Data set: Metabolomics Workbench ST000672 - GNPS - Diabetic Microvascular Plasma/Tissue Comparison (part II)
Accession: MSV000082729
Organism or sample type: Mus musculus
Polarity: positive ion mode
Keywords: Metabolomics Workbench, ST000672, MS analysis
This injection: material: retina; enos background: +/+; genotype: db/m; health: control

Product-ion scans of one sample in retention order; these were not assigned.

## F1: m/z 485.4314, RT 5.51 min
strong (>30%): 485.4330
medium (5-30%): 59.0621
weak (<5%): 452.3515 59.0757 425.3238 88.1143

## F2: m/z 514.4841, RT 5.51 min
strong (>30%): 514.4808 88.1134
medium (5-30%): 479.3180 413.2623 177.1104 131.0787 149.0159
weak (<5%): 329.1967

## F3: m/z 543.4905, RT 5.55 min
strong (>30%): 543.4865
medium (5-30%): 470.4016 508.3327
weak (<5%): 123.1170 225.0043 404.3578 226.0027 359.3345 404.3340 404.3419 508.3666 253.0366 236.0328 207.9972

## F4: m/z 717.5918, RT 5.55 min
strong (>30%): 717.5861 184.0719
weak (<5%): 699.5928 699.5771 519.5025 125.0010

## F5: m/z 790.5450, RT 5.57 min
strong (>30%): 790.5352 601.5161
medium (5-30%): 649.5086 184.0728 605.5607 605.5378 732.5460 400.4085 773.5331
weak (<5%): 399.2508 186.0833 601.5764 647.5009 185.0797

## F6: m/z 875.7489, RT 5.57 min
strong (>30%): 855.5714 504.1871 690.6452 503.1877 184.0746 854.5740 854.5397
medium (5-30%): 676.5400 858.5831 855.6092 717.5229 692.4827 832.4463 486.2025

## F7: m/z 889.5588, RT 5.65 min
strong (>30%): 878.5667 889.5662
medium (5-30%): 704.5682 629.5401 717.4828 880.5758 184.0727 881.5839 841.4753 879.5627 872.3759 882.5803 628.5311
weak (<5%): 550.3301

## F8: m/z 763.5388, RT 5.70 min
strong (>30%): 622.4914 578.5217
medium (5-30%): 621.4874
weak (<5%): 577.5192 184.0731

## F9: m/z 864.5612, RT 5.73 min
strong (>30%): 864.5622 695.5015
medium (5-30%): 651.5330 806.5640 679.5576 847.5658
weak (<5%): 846.6141 723.5237 652.5425 184.0729 170.0588 522.5132 678.5457

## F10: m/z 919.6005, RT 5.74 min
strong (>30%): 919.6115 651.5333 695.5013
medium (5-30%): 818.5239 859.5157 490.2739
weak (<5%): 772.4886 225.0999 816.4503 269.0897 818.4892 808.5770 652.5370 804.5441

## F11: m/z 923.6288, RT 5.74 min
strong (>30%): 836.5243 695.5019 923.6331
medium (5-30%): 651.5344 533.5036

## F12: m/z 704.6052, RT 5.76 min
strong (>30%): 184.0738
medium (5-30%): 185.0767 686.5653
weak (<5%): 125.0003 702.3324

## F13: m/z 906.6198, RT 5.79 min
strong (>30%): 629.5423 628.5390
medium (5-30%): 889.5722 627.5313
weak (<5%): 342.3078 341.3047

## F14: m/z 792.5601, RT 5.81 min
strong (>30%): 792.5529 603.5327
medium (5-30%): 184.0733 775.5455
weak (<5%): 651.5273

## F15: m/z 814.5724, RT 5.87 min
strong (>30%): 629.5399
medium (5-30%): 673.5102 628.5352 627.5328 342.3080 341.3014
weak (<5%): 756.5497 343.3112 672.5046

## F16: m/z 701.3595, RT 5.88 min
strong (>30%): 184.0744 683.5648
medium (5-30%): 363.2438 264.2656
weak (<5%): 125.0012

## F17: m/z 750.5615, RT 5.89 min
strong (>30%): 750.5622 609.4886
medium (5-30%): 184.0733

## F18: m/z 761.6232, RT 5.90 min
strong (>30%): 703.5725 184.0732
weak (<5%): 185.0769

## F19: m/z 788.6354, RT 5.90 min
strong (>30%): 647.5021
medium (5-30%): 603.5349

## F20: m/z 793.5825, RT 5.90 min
strong (>30%): 184.0733 604.5379 652.5374
medium (5-30%): 185.0770 603.5351 776.5537 647.5060
weak (<5%): 706.5427

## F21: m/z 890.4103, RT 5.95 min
strong (>30%): 873.3840
medium (5-30%): 832.5786 890.4111 872.3771
weak (<5%): 630.5532 705.5756 771.5039 239.9795 831.5772 873.5520 673.5151 795.3468 184.0735

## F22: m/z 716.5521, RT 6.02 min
strong (>30%): 716.5551
medium (5-30%): 184.0737 575.4987 601.5211
weak (<5%): 574.4880 573.4917 609.2534 703.5735 699.4984 704.5782 478.3250 185.0820 714.2518 714.2916

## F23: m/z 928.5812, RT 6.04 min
strong (>30%): 928.5812
medium (5-30%): 745.5164 869.5073
weak (<5%): 723.5287

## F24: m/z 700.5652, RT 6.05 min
strong (>30%): 682.5558 700.5690 520.5071 264.2683
medium (5-30%): 683.4748 502.4926 538.5148
weak (<5%): 504.5114 490.5006 252.2652 282.2816 682.4796 119.0873

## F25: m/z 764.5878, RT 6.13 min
strong (>30%): 623.5011
medium (5-30%): 579.5338 706.5367
weak (<5%): 313.2742 621.5145

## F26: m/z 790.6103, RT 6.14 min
strong (>30%): 649.5160 732.5510
medium (5-30%): 184.0718
weak (<5%): 605.5449

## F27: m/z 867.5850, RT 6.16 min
strong (>30%): 726.5429 809.5766
medium (5-30%): 725.5369 724.5378 808.5702
weak (<5%): 682.5733 184.0730

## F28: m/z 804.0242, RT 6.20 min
strong (>30%): 783.5728 782.5599 184.0719 784.5648 662.5233
medium (5-30%): 623.5189 802.4653 758.5655 661.5054 662.5009 783.5289 367.2058 185.0764 761.4518

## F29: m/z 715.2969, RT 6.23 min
strong (>30%): 600.5104 574.4913 184.0754
medium (5-30%): 313.2743
weak (<5%): 314.2680

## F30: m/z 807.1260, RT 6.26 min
strong (>30%): 184.0731
medium (5-30%): 185.0757 125.0001
weak (<5%): 804.9906 803.9938 86.0980

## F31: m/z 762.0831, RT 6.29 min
strong (>30%): 184.0721
medium (5-30%): 185.0754 186.0764 577.5178
weak (<5%): 758.5770 124.9973 621.4741 722.5645 760.1904 759.1357 187.0785 621.5076 740.5728 86.0974

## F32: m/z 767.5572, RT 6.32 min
strong (>30%): 626.5163
medium (5-30%): 625.5107 624.5027
weak (<5%): 652.5373 339.2897 340.2923

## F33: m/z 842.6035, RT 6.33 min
strong (>30%): 701.5402 657.5707
medium (5-30%): 784.5751 700.5343 656.5695 699.5331
weak (<5%): 655.5637 783.5676 184.0732

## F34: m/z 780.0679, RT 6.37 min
strong (>30%): 759.5686 721.4791 184.0725 758.5750 597.4844
medium (5-30%): 760.5748 575.4937 185.0744 721.5598 732.5513 575.5132 638.5142 639.5367 638.5347

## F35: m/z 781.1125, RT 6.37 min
strong (>30%): 597.4888 721.4744 722.4828 184.0751 598.4840
medium (5-30%): 760.5823 575.4988 759.5610 146.9801 758.5571 755.5523 576.5026 761.5900 734.5240

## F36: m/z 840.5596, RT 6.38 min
strong (>30%): 655.5643 840.5668 699.5333 782.5679
weak (<5%): 184.0723

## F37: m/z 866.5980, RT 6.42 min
strong (>30%): 725.5478
medium (5-30%): 808.5842
weak (<5%): 681.5760 184.0732

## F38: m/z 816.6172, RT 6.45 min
strong (>30%): 675.5334
medium (5-30%): 758.5681
weak (<5%): 631.5616 184.0737

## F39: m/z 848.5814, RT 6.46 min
strong (>30%): 848.5932
medium (5-30%): 790.5771 788.4853 184.0728
weak (<5%): 761.5814 760.5824 649.5135 761.5527 786.4599 625.5146 789.4574 745.4750 749.5142 759.5661

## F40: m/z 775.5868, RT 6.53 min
strong (>30%): 386.2765 385.2735 634.5248 390.2761 391.2791
medium (5-30%): 717.5674 757.5358 184.0716 508.2814 509.2860 361.2764
weak (<5%): 340.2948 364.2719 292.3025

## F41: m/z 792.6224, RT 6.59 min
strong (>30%): 651.5325 734.5673 184.0734
weak (<5%): 607.5571

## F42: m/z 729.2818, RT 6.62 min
strong (>30%): 711.5950 184.0737 549.5452
medium (5-30%): 264.2696 265.2760 531.5223 706.5257 567.5448 548.5434 711.6503 710.6110 363.2802 588.5315
weak (<5%): 567.5756

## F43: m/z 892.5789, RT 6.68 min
strong (>30%): 892.5872 834.6007 751.5629
medium (5-30%): 832.5444 184.0733
weak (<5%): 734.5683 568.5640 707.6008

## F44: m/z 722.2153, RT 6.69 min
strong (>30%): 359.2538 184.0705 185.0775 581.5007 364.2675
medium (5-30%): 551.4978 553.4867

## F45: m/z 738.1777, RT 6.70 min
strong (>30%): 184.0730 185.0763 186.0779
medium (5-30%): 734.5644 187.0793
weak (<5%): 125.0002 735.5720 735.2114 724.5292 597.5283 496.3389 583.4975

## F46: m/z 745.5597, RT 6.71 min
strong (>30%): 734.5679 184.0727
medium (5-30%): 604.5357 697.4738 573.4863
weak (<5%): 185.0762 551.5070 478.3205 735.5933

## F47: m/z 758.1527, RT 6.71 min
strong (>30%): 184.0730
medium (5-30%): 756.5475 734.5752
weak (<5%): 698.4736 185.0767 124.9996 735.5683 552.4941 574.4857 575.4892

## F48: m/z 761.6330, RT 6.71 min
strong (>30%): 184.0730 185.0753
medium (5-30%): 759.1590 125.0000
weak (<5%): 184.9618 86.0981 497.3425 578.5219 166.0630 496.3383

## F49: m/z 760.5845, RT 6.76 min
strong (>30%): 760.5792
medium (5-30%): 184.0719 758.1575
weak (<5%): 124.9993 184.8573 185.0637 496.3371 185.1671 86.0973 184.9651 577.5158 504.3417 522.3527 478.3271

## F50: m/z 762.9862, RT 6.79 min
strong (>30%): 184.0731 185.0761
medium (5-30%): 186.0777
weak (<5%): 125.0001 760.1592 86.0977

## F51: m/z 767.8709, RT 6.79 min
strong (>30%): 184.0736 626.5194 627.5268
medium (5-30%): 185.0747 652.5327 758.5512 578.5218 708.5098 760.5794 765.0959 527.3277 757.6263
weak (<5%): 186.0765 479.3441

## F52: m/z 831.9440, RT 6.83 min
strong (>30%): 810.5995 811.6078 184.0719
medium (5-30%): 812.6061 786.5865 603.5124 811.5689 744.5628 812.6332 185.0779
weak (<5%): 367.2003 788.4460 504.1849 124.9959

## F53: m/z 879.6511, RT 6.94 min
strong (>30%): 792.5503 651.5316 879.6543
medium (5-30%): 184.0736
weak (<5%): 834.5969 185.0764

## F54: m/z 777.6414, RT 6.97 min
strong (>30%): 386.2791 636.5430 385.2753 184.0744 414.3094 392.2924 413.3056 393.2967 364.2623
medium (5-30%): 365.2645 759.5475 769.5607 627.5338 768.5518

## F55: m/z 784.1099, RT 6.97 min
strong (>30%): 184.0740
medium (5-30%): 628.5369 724.4829 756.5427 734.5682 782.5613 600.5104 760.5706 757.5427 725.4708 629.5476 459.2202
weak (<5%): 642.5705 627.5351

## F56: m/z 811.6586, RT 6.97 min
strong (>30%): 184.0740 185.0764
medium (5-30%): 809.0142 125.0010
weak (<5%): 525.3742 86.0981 524.3712 184.9635

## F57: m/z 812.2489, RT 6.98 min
strong (>30%): 184.0742
medium (5-30%): 185.0770 671.5611 186.0782
weak (<5%): 125.0008 810.0156 809.0096

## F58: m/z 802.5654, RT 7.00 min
strong (>30%): 802.5745
medium (5-30%): 413.3034 661.5552 390.2795
weak (<5%): 744.5861 536.3137 184.0716 292.2981 416.2837 799.9975 385.2823 389.2980 603.5446 760.5818

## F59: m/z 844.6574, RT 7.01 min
strong (>30%): 786.5991
medium (5-30%): 184.0730 659.5966 703.5621
weak (<5%): 761.5891

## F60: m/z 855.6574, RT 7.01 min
strong (>30%): 768.5506 627.5300
medium (5-30%): 184.0728 341.3046
weak (<5%): 185.0758
